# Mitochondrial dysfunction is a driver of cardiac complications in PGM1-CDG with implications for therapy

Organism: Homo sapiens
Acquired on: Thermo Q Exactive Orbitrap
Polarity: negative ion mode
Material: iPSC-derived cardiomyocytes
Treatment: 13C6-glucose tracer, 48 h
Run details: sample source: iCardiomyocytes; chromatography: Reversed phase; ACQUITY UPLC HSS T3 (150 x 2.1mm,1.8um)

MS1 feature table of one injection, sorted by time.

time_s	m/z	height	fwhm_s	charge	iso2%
1082	101.061	1.6e6	46	-	-
1082	211.059	1.2e6	20	1	-
1083	119.035	5.4e6	9	-	-
1083	129.058	5.8e5	5	-	-
1084	130.944	1.3e7	5	-	-
1086	175.098	4.8e6	39	1	-
1089	141.017	1.3e7	3	-	-
1090	116.929	1.5e7	3	-	-
1090	170.082	5.8e6	2	-	-
1090	128.108	7.0e5	28	-	-
1091	116.929	1.7e7	4	-	-
1091	130.944	1.2e7	15	-	-
1091	159.066	1.6e6	40	-	-
1091	169.062	4.8e5	30	-	-
1091	274.166	1.5e6	47	-	-
1092	303.192	4.8e5	74	1	-
1093	170.082	4.9e6	31	-	-
1093	87.045	1.7e7	2	-	-
1093	141.017	1.4e7	3	-	-
1094	116.929	1.6e7	3	-	-
1094	119.035	5.2e6	6	-	-
1096	505.989	3.4e6	30	1	-
1097	116.929	1.6e7	4	-	-
1097	193.026	1.6e6	14	-	-
1102	513.013	4.9e5	26	-	-
1103	527.971	5.0e5	36	-	-
1104	87.045	1.7e7	6	-	-
1104	200.859	5.7e5	40	-	-
1105	532.988	5.6e5	32	-	-
1105	511.006	4.1e6	29	-	-
1106	193.026	1.3e6	22	-	-
1107	512.010	1.1e6	29	-	-
1108	154.124	4.8e5	41	-	-
1110	137.025	1.0e6	25	1	-
1110	119.035	5.2e6	16	-	-
1114	99.045	1.1e6	72	-	-
1115	141.017	1.6e7	3	-	-
1119	240.124	8.5e5	39	-	-
1121	87.045	1.7e7	9	-	-
1122	171.066	2.9e6	22	-	-
1124	116.929	1.7e7	11	-	-
1124	133.014	5.5e6	67	-	-
1124	119.035	5.4e6	9	-	-
1124	129.056	4.3e6	54	-	-
1124	116.921	3.5e6	55	-	-
1125	87.045	1.7e7	2	-	-
1126	143.071	1.7e6	47	1	-
1128	130.944	1.4e7	32	-	-
1129	230.140	8.7e5	29	1	-
1134	116.929	1.6e7	4	-	-
1137	119.035	5.3e6	17	-	-
1138	186.114	4.6e6	33	-	-
1138	147.030	2.2e6	193	-	-
1140	130.944	1.4e7	12	-	-
1142	210.150	3.0e6	24	1	-
1144	355.259	9.4e5	27	1	-
1144	401.338	6.9e5	27	-	-
1144	328.249	5.0e5	27	-	-
1145	284.223	9.8e5	28	1	-
1145	371.291	5.5e5	25	-	-
1146	159.103	5.6e6	83	-	-
1146	132.924	5.4e6	47	-	-
1146	115.040	4.8e6	57	-	-
1146	116.921	4.7e6	21	-	-
1146	113.022	1.2e6	64	-	-
1146	185.082	1.2e6	31	-	-
1146	357.275	8.2e5	29	1	-
1146	345.275	5.4e5	28	-	-
1146	99.006	5.3e5	71	-	-
1148	295.202	8.8e5	24	-	-
1149	100.934	8.1e6	88	-	-
1149	223.020	5.0e6	8	-	-
1150	289.101	7.8e5	17	1	-
1150	181.010	6.8e5	36	-	-
1150	263.012	5.2e5	33	-	-
1151	333.091	5.5e5	18	-	-
1151	282.207	4.7e5	28	-	-
1157	324.075	6.6e6	23	-	-
1157	323.072	3.5e6	23	-	-
1157	342.043	2.4e6	21	1	-
1157	304.058	2.0e6	23	1	-
1157	346.057	1.0e6	20	-	-
1157	345.053	5.6e5	21	-	-
1157	347.060	4.8e5	21	-	-
1158	116.921	5.0e6	10	-	-
1158	320.062	1.6e7	23	1	-
1158	322.068	1.3e7	23	-	-
1158	325.078	3.3e6	23	-	-
1158	117.929	3.2e6	385	-	-
1158	302.051	2.4e6	23	1	-
1158	344.050	2.2e6	20	-	-
1158	326.082	2.1e6	23	-	-
1158	327.085	1.1e6	23	-	-
1158	306.065	9.4e5	23	-	-
1158	328.089	4.7e5	23	-	-
1159	118.927	8.4e5	131	-	-
1161	100.934	9.0e6	14	-	-
1161	117.919	1.4e6	282	-	-
1161	133.924	6.3e5	170	-	-
1162	368.153	2.5e6	23	1	-
1163	141.092	6.6e6	14	-	-
1164	223.020	5.8e6	35	-	-
1164	305.023	1.7e6	31	1	-
1164	169.012	1.5e6	72	-	-
1164	209.004	7.4e5	36	-	-
1165	132.924	5.7e6	70	-	-
1165	299.006	1.6e6	6	-	-
1165	156.991	1.3e6	52	-	-
1165	283.028	4.5e6	23	1	14
1165	169.048	1.2e6	93	-	-
1165	187.010	1.1e6	26	-	-
1165	365.031	8.9e5	16	-	-
1165	183.028	5.7e5	65	-	-
1166	201.026	1.3e7	28	1	15
1166	217.003	8.1e6	42	-	-
1166	127.001	4.3e6	74	-	-
1166	202.026	1.7e6	26	1	-
1166	269.013	6.0e5	20	-	-
1166	229.057	5.7e5	22	-	-
1166	197.043	5.5e5	69	-	-
1166	270.091	4.7e5	142	-	-
1168	317.976	1.3e6	52	-	-
1168	316.978	1.0e6	43	-	-
1168	236.992	6.7e5	21	-	-
1169	141.092	7.9e6	6	-	-
1169	299.006	1.7e6	16	1	-
1169	257.151	6.7e5	27	-	-
1169	381.009	4.7e5	20	-	-
1172	234.976	7.2e6	75	-	-
1172	189.008	9.2e5	37	-	-
1172	100.934	9.7e6	36	-	-
1172	116.921	5.0e6	9	-	-
1172	244.155	2.4e6	31	1	-
1172	171.066	1.8e6	38	-	-
1172	221.139	1.1e6	60	-	-
1172	202.988	6.1e5	37	-	-
1172	218.006	5.1e5	38	-	-
1172	98.939	5.0e5	120	-	-
1173	119.035	5.5e6	27	-	-
1173	352.158	1.4e6	58	1	-
1173	185.043	1.1e6	72	-	-
1173	147.030	8.1e5	10	-	-
1175	141.092	9.8e6	7	-	-
1175	115.040	5.3e6	27	-	-
1175	208.950	7.5e5	70	-	-
1175	235.979	4.9e5	66	-	-
1177	260.186	7.8e5	50	-	-
1178	238.108	1.6e6	21	-	-
1178	99.082	1.6e6	30	1	-
1179	116.921	5.3e6	77	-	-
1179	236.971	2.9e6	75	1	-
1182	235.974	3.8e6	80	-	-
1182	99.926	3.3e6	292	-	-
1182	113.926	2.2e6	290	-	-
1182	163.040	1.3e6	28	-	-
1182	101.934	1.1e6	277	-	-
1182	94.030	2.4e6	715	1	-
1184	141.092	1.2e7	9	-	-
1184	239.090	8.3e5	27	-	-
1184	145.062	5.4e5	93	-	-
1186	157.087	1.0e7	34	1	-
1186	203.129	1.7e6	72	-	-
1187	590.065	1.9e6	13	1	22
1187	585.048	1.9e6	14	1	15
1187	147.030	1.3e6	16	-	-
1187	584.045	1.3e6	11	-	-
1187	579.028	8.4e5	13	1	-
1189	199.098	5.9e5	34	-	-
1191	141.092	1.4e7	3	-	-
1192	272.187	7.6e5	43	-	-
1192	212.093	6.1e5	132	-	-
1193	187.098	5.2e6	24	1	-
1194	209.080	5.6e5	19	-	-
1196	200.166	5.7e5	97	-	-
1197	147.030	1.4e6	4	-	-
1198	288.181	2.7e6	146	-	-
1199	158.119	5.4e6	50	-	-
1200	198.114	1.5e6	36	-	-
1200	212.075	1.6e7	63	-	-
1200	141.092	1.6e7	3	-	-
1200	254.103	5.0e5	28	-	-
1201	147.030	1.5e6	5	-	-
1201	302.197	4.7e5	55	-	-
1202	94.981	1.2e6	32	-	-
1202	108.996	7.0e5	34	-	-
1204	114.093	1.1e6	59	-	-
1205	113.097	1.5e7	3	1	-
1205	195.100	2.1e6	20	-	-
1206	113.097	1.4e7	14	-	-
1206	286.238	2.1e6	42	1	-
1206	147.030	1.6e6	8	-	-
1207	130.944	1.6e7	2	1	-
1207	100.934	9.0e6	54	-	-
1208	222.150	1.0e6	38	-	-
1208	209.067	1.7e6	56	-	-
1209	274.166	2.3e6	35	-	-
1209	157.106	5.3e5	47	-	-
1210	228.160	2.4e6	125	1	-
1211	185.130	5.1e5	34	-	-
1212	169.087	2.5e6	37	1	-
